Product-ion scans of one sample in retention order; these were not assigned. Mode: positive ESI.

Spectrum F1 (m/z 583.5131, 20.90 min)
x = [565.3134,304.2281,473.1421,442.2695,498.2566,287.2543,523.2972,566.4304,443.1468,269.2075,219.1490,525.3933,280.2592,465.2825,266.9832,444.0389,341.2952,547.3175,509.3694,453.1691,467.3581,491.3472,520.5773,293.2633,337.2786,263.2198,286.1603,503.5224,395.2638,255.1295,551.3110,538.3438,339.1351,279.1224,203.1301,305.2626];
h = [1.00,0.87,0.49,0.44,0.38,0.32,0.26,0.24,0.23,0.23,0.23,0.19,0.19,0.17,0.16,0.13,0.12,0.11,0.10,0.08,0.08,0.08,0.06,0.06,0.06,0.06,0.06,0.06,0.06,0.06,0.06,0.05,0.05,0.05,0.05,0.05];

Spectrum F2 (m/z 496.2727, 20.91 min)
x = [184.0730,104.1069,478.3285];
h = [1.00,0.41,0.06];

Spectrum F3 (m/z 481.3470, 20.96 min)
x = [421.1757,167.9634,422.0467,393.1887,410.1003];
h = [1.00,0.15,0.06,0.06,0.04];

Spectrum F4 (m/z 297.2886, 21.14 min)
x = [279.2186,123.0123,280.2403,151.0575,215.2312,209.1791,218.9821];
h = [1.00,0.29,0.17,0.17,0.17,0.14,0.07];

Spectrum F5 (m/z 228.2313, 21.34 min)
x = [186.3311,210.1541,192.0345,158.2811,200.3362];
h = [1.00,0.76,0.48,0.21,0.19];

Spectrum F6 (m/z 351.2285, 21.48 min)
x = [333.2061,334.1054,277.2394,291.2436,315.2694,309.1666,267.1658,179.1600,224.1711,185.1623,293.2797,307.3357,249.2274,217.0864,177.1297,293.9708,235.0225,99.0100,169.0699,125.1440,231.1694,97.0084,306.2885];
h = [1.00,0.47,0.20,0.16,0.16,0.13,0.12,0.10,0.08,0.08,0.07,0.06,0.06,0.05,0.05,0.04,0.04,0.03,0.03,0.03,0.03,0.03,0.03];

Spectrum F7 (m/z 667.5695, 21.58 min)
x = [609.4487,591.5117,296.0833,294.1560,622.4301,312.1864,370.3542,278.1755,649.4163,330.2954,607.2845,650.4580,573.5897,279.2325,623.1506,212.1375,280.3078,256.2055,491.3905,621.6998,354.3198,537.3325,341.2389,296.7350,582.1494,342.3773,259.2655,175.1323,592.2799,635.4116,186.0374,353.2821,375.1653,631.4383,593.5090,445.4617];
h = [1.00,0.86,0.60,0.44,0.34,0.23,0.22,0.20,0.20,0.17,0.17,0.17,0.16,0.16,0.15,0.14,0.12,0.12,0.10,0.10,0.10,0.09,0.09,0.08,0.08,0.08,0.07,0.07,0.07,0.07,0.07,0.07,0.07,0.06,0.06,0.06];

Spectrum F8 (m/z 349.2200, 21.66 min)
x = [332.2037,266.1255,208.0000,331.1610,170.0861,265.1837,205.9922,207.0339];
h = [1.00,0.44,0.31,0.27,0.11,0.09,0.06,0.04];

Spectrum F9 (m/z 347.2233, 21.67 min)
x = [331.2128,265.1211,206.0360,207.0361,330.1572,264.1373,170.0919,171.0263];
h = [1.00,0.41,0.24,0.21,0.20,0.19,0.07,0.07];

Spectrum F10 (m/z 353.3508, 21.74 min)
x = [335.2558,281.2983,336.3447,263.2899,279.1819,294.0096,265.3181,308.3015,287.2730,293.3482];
h = [1.00,0.38,0.30,0.22,0.08,0.05,0.04,0.04,0.04,0.04];

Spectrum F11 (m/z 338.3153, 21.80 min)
x = [321.2978,267.2477,303.2523,279.9846,279.1256,241.9569,246.2881,275.2700,240.1689,253.9913,278.2495,226.0291,296.1942,204.1020,318.9831,293.2848,281.9668,248.1060,336.3652,149.0222,187.1016,273.2756,303.9135,274.1302,124.1352,110.9953,179.1416,265.1368,185.9865,99.1020];
h = [1.00,0.42,0.32,0.30,0.28,0.28,0.26,0.24,0.22,0.22,0.21,0.20,0.20,0.18,0.15,0.13,0.13,0.12,0.10,0.08,0.07,0.07,0.07,0.05,0.05,0.05,0.05,0.04,0.04,0.03];

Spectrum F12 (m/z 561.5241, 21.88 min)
x = [281.1848,282.2077,280.2933,491.2350,543.3541,503.3265,477.2219,544.5142,501.2867,420.9764,245.1895,322.1329,264.1289,519.4288,534.4390,263.1686,476.3847,530.4406,498.3748,473.5090,449.5181,516.3244,502.4459,526.4850,311.0274,301.3578,443.3663,246.1170,265.1749,297.2215,427.2039,463.4258,255.0495,334.1130,362.1139,434.4541];
h = [1.00,0.53,0.50,0.42,0.41,0.30,0.14,0.13,0.13,0.09,0.09,0.09,0.07,0.07,0.07,0.06,0.06,0.06,0.05,0.05,0.05,0.05,0.05,0.05,0.05,0.05,0.04,0.04,0.04,0.04,0.04,0.04,0.04,0.04,0.03,0.03];

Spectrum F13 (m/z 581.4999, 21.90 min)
x = [564.2963,563.3224,441.3222,440.3095,537.0868,525.4456,496.1313,523.2825,483.4759,501.4469,545.7109,551.1407,341.3565,255.2147,521.3238,537.7216,505.7450,393.3612,538.5082,407.1937,297.2777,546.4459,452.4297,522.2509,507.3781,524.3084,500.2394,539.3936,421.5081,471.3205,565.1841,517.6042,142.0562,338.3577,460.0358,520.3375];
h = [1.00,0.56,0.52,0.49,0.43,0.33,0.30,0.20,0.19,0.18,0.17,0.16,0.16,0.16,0.15,0.15,0.15,0.14,0.14,0.14,0.13,0.13,0.11,0.11,0.11,0.11,0.10,0.10,0.10,0.10,0.09,0.09,0.09,0.09,0.09,0.09];

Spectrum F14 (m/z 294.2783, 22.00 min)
x = [263.1675,277.2236,245.1780,294.2739,276.2029,170.0855,184.1791,198.1178,210.1212,224.1283,142.0372,196.2315,221.1995,212.1326,156.1430,128.1063,238.2015,259.2437,182.2072,165.0777,168.1375,252.2249,114.1286,189.1325,179.1620,137.1037,154.0607,241.2431,149.0731,234.1240,151.1104,161.0708,163.1450,226.1316,206.1313,258.2800];
h = [1.00,0.93,0.86,0.63,0.56,0.44,0.35,0.31,0.30,0.28,0.28,0.27,0.26,0.24,0.23,0.21,0.17,0.14,0.14,0.13,0.12,0.11,0.10,0.10,0.09,0.08,0.07,0.05,0.05,0.05,0.05,0.05,0.04,0.04,0.04,0.04];

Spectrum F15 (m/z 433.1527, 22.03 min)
x = [320.8478,322.8432,377.0427,279.0923,318.8139,335.1533,415.3491,210.9702,208.8823,245.0114,215.1042,321.9557,223.0450,416.4378];
h = [1.00,0.66,0.56,0.13,0.10,0.09,0.09,0.07,0.05,0.04,0.04,0.04,0.03,0.03];

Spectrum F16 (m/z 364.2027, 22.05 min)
x = [347.1989,346.2354,281.1761,222.1245,280.1276,208.1405,209.0099,319.2624,241.1351,266.1704,171.1244,170.0330,248.1218,301.1495,304.1179,158.1790,223.2146,332.2631];
h = [1.00,0.42,0.30,0.28,0.23,0.21,0.17,0.08,0.07,0.07,0.06,0.05,0.05,0.05,0.04,0.04,0.03,0.03];

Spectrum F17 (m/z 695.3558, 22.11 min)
x = [637.2971,638.5590,678.4019,611.3696,511.5204,679.6104,553.5041,575.5070,609.5926,598.6003,687.7973,623.3945,651.3792,601.3998,664.3145,277.2413,652.3772,392.2807,359.2098,438.2740,573.6379,660.4594,377.4331,537.6143,294.3004,205.1696,681.7300,528.2976,525.6506,646.3048,379.6643,559.3670,495.3479,639.3899,641.6292,439.4160];
h = [1.00,0.87,0.60,0.56,0.24,0.21,0.15,0.15,0.11,0.11,0.10,0.09,0.09,0.09,0.08,0.08,0.08,0.08,0.07,0.07,0.06,0.06,0.06,0.05,0.05,0.05,0.05,0.05,0.05,0.05,0.05,0.05,0.05,0.04,0.04,0.04];

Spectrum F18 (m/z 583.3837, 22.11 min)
x = [527.1856,338.0265,339.0279,395.0911,337.0232,394.0888,471.1230,470.1206,393.0854,526.1832,147.1166,239.0465,148.1199,240.0497,219.1740,241.0503,141.0696,415.0586,296.1120,149.1231,414.0584,469.1191,175.0151,163.0156,295.1089];
h = [1.00,0.68,0.63,0.60,0.55,0.54,0.45,0.26,0.26,0.26,0.25,0.14,0.14,0.13,0.08,0.05,0.04,0.04,0.04,0.04,0.04,0.04,0.03,0.03,0.03];

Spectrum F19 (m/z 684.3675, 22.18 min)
x = [583.2480,582.2474,527.1884,526.1795,394.0893,395.0921,525.1600,359.0275,581.2079,639.3112,337.0240,151.1101,377.2653,509.1199,588.0509,150.9559,128.8829,451.4599,102.8739,226.8454];
h = [1.00,0.33,0.30,0.25,0.12,0.07,0.07,0.07,0.06,0.05,0.05,0.05,0.05,0.04,0.04,0.04,0.04,0.04,0.04,0.04];

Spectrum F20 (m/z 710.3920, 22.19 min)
x = [637.4678,218.1362,570.2773,590.7611,264.2935,654.6329,441.1750,666.6310,692.3636,453.3328,425.2403,283.0634,488.4524];
h = [1.00,0.70,0.53,0.49,0.49,0.46,0.34,0.30,0.27,0.24,0.21,0.20,0.14];

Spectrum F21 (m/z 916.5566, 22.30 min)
x = [581.2407,637.3029,525.1825,393.0843];
h = [1.00,0.28,0.17,0.06];

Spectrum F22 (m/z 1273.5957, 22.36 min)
x = [637.3257,581.2844,525.2437];
h = [1.00,0.34,0.11];

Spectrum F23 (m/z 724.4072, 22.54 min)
x = [614.5385,429.1899];
h = [1.00,0.23];

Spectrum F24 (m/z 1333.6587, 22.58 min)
x = [1277.6664,763.3240,659.5525,1221.5970,1289.7722,697.4323,1116.0573,1316.4985,1206.8204,1285.9601,1296.7314,696.4361];
h = [1.00,0.70,0.67,0.60,0.54,0.41,0.35,0.34,0.25,0.25,0.18,0.18];

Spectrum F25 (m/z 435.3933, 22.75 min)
x = [171.0643,418.3471,154.0523,417.3521,400.4175,322.9156];
h = [1.00,0.77,0.40,0.05,0.03,0.03];

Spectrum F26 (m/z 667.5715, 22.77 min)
x = [503.1372,547.4747,365.1490,622.4197,649.5685,564.3625,551.4324,283.1309,650.6682,609.3654,480.5590,623.2999,543.7187,599.1241,340.9580,585.3813,329.2563,409.2897,624.4003];
h = [1.00,0.94,0.75,0.60,0.34,0.33,0.27,0.23,0.19,0.19,0.16,0.14,0.13,0.12,0.11,0.10,0.09,0.09,0.05];

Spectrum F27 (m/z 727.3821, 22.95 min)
x = [669.3290,613.2675,369.1812,557.2061,219.1746,184.0736,561.7897,600.1165,374.3404,458.4263,672.6072,391.2979,384.9464,559.3939,607.5236,632.0543,537.8373,160.2092,158.8029,157.9775,95.0768,615.5006,108.1016];
h = [1.00,0.92,0.37,0.24,0.11,0.07,0.06,0.06,0.06,0.06,0.06,0.06,0.06,0.05,0.05,0.05,0.05,0.05,0.05,0.05,0.05,0.05,0.05];

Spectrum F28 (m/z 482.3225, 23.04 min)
x = [341.3413,464.3662,465.3502,437.3800,283.2306,424.2784,329.0303,400.3325];
h = [1.00,0.37,0.13,0.08,0.05,0.04,0.04,0.03];

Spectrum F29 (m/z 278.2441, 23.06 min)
x = [261.3294,243.2473,124.0050,151.1346,259.2640,145.1333,135.1251,163.1813,128.1098,222.0616,168.1224,154.1878];
h = [1.00,0.32,0.23,0.10,0.10,0.10,0.09,0.08,0.08,0.08,0.04,0.03];

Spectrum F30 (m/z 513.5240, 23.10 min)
x = [257.2289,258.2392,256.2123,495.4199,432.0528,380.3341];
h = [1.00,0.78,0.71,0.13,0.03,0.03];

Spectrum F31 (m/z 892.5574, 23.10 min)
x = [581.2411,637.2986,525.1792,256.2628,184.0726,257.2670,636.2935,104.1071,394.1470,842.9659,871.8944,258.2739,556.5961,548.8595,398.8982,830.2458,363.9153,232.8155,351.7400];
h = [1.00,0.41,0.32,0.30,0.18,0.15,0.14,0.06,0.05,0.04,0.04,0.04,0.04,0.04,0.04,0.04,0.04,0.04,0.03];

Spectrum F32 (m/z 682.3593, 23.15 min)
x = [581.2413,637.3036,525.1798,393.0861];
h = [1.00,0.46,0.17,0.05];

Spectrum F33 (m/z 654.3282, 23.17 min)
x = [636.6284,556.3690,598.6165,567.2735,213.1645,255.0034,568.3500,596.3091,449.1775,557.1951,421.4662,610.1320,607.3428,159.1278,267.2302,313.9576,618.6239,451.5530,550.1898,365.1834,569.2672,211.1178,611.1936,471.2746,484.4030,210.0047,313.1175,341.2474];
h = [1.00,0.64,0.56,0.38,0.37,0.37,0.36,0.35,0.29,0.29,0.28,0.28,0.28,0.24,0.24,0.23,0.23,0.22,0.19,0.19,0.18,0.17,0.16,0.15,0.13,0.13,0.12,0.07];

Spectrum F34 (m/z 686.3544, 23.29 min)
x = [668.5141,431.1659,669.5126,624.2366,397.1219,325.2783,650.3589,596.6111,667.4620,514.4481,465.3789,430.4400,643.4187,536.9612,461.1325,417.1910,607.3882,468.2988,519.3524,266.2093,630.6036,496.3997,545.6040,281.0305,641.7983,575.8295,491.1620,317.2679,513.3165,626.4811,592.5419,616.6397,594.2064,414.2216,407.2599,546.3211];
h = [1.00,0.46,0.34,0.29,0.25,0.24,0.23,0.23,0.22,0.21,0.18,0.17,0.16,0.16,0.16,0.16,0.16,0.15,0.15,0.14,0.13,0.12,0.12,0.12,0.12,0.12,0.11,0.11,0.10,0.10,0.10,0.09,0.09,0.09,0.08,0.08];

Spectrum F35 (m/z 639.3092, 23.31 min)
x = [583.2483,639.3111,582.2455,527.1855,526.1838,184.0731,395.0916,394.0899];
h = [1.00,0.26,0.22,0.21,0.08,0.04,0.04,0.03];

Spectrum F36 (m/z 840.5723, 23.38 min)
x = [655.6263,499.3581,753.5299,822.4263,633.7540,755.4950,742.7299,585.4976,717.6417,500.4868,797.6869,781.0624,342.1835,584.3026,823.4778,479.4002,208.0458,797.0255,559.2440,782.7114,764.3575,781.7021];
h = [1.00,0.24,0.20,0.19,0.16,0.11,0.11,0.10,0.10,0.08,0.05,0.05,0.05,0.04,0.04,0.04,0.04,0.04,0.04,0.03,0.03,0.03];

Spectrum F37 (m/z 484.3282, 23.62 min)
x = [343.3105,341.3037,342.3068,312.3154,155.0099];
h = [1.00,0.24,0.19,0.05,0.03];

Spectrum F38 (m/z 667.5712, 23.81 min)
x = [296.2557,609.4745,527.2911,591.6175,607.1288,649.4044,280.2897,294.2325,276.2449,278.3201,286.3125,295.3385,259.2421,279.1923,650.8522,312.3754,370.3938,526.2501,244.0852,241.1536,623.1271,606.2115,608.3362,285.2856,573.5955,479.3947,563.1530,574.5405,548.3577,298.3011,477.5204,256.2808,310.2952,328.2164,297.2543,336.4028];
h = [1.00,0.69,0.31,0.28,0.27,0.26,0.25,0.24,0.24,0.22,0.17,0.15,0.12,0.11,0.09,0.09,0.09,0.08,0.08,0.08,0.08,0.08,0.08,0.07,0.06,0.06,0.06,0.06,0.05,0.05,0.05,0.05,0.05,0.04,0.04,0.04];

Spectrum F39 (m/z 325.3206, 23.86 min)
x = [307.2725,257.0522,308.3394,265.2477,289.3208,243.2939,179.0808,139.1186,233.2034,263.2764,279.1439,171.0042,281.2991,229.0728,193.0840,137.1166,195.0916,223.0920,262.1015,235.0744,245.2332,239.1148,271.2309,293.1981,201.0250];
h = [1.00,0.59,0.31,0.21,0.18,0.15,0.13,0.12,0.10,0.10,0.10,0.08,0.08,0.08,0.06,0.05,0.04,0.04,0.04,0.04,0.03,0.03,0.03,0.03,0.03];

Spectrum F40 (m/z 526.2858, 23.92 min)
x = [465.2343,526.2870,167.9794,483.2447];
h = [1.00,0.64,0.27,0.04];

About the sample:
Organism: Mus musculus
Acquired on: LTQ Orbitrap Velos
Preparation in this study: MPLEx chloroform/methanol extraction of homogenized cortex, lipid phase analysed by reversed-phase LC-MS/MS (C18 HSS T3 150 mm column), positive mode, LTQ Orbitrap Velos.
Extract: MPLEx chloroform/methanol, lipid phase
Strain: C57BL/6J
Material: brain cortex
Treatment: wild-type West Nile virus
Method: LC-MS/MS lipidomics, positive mode, C18 150 mm
Time: 4 days
Study: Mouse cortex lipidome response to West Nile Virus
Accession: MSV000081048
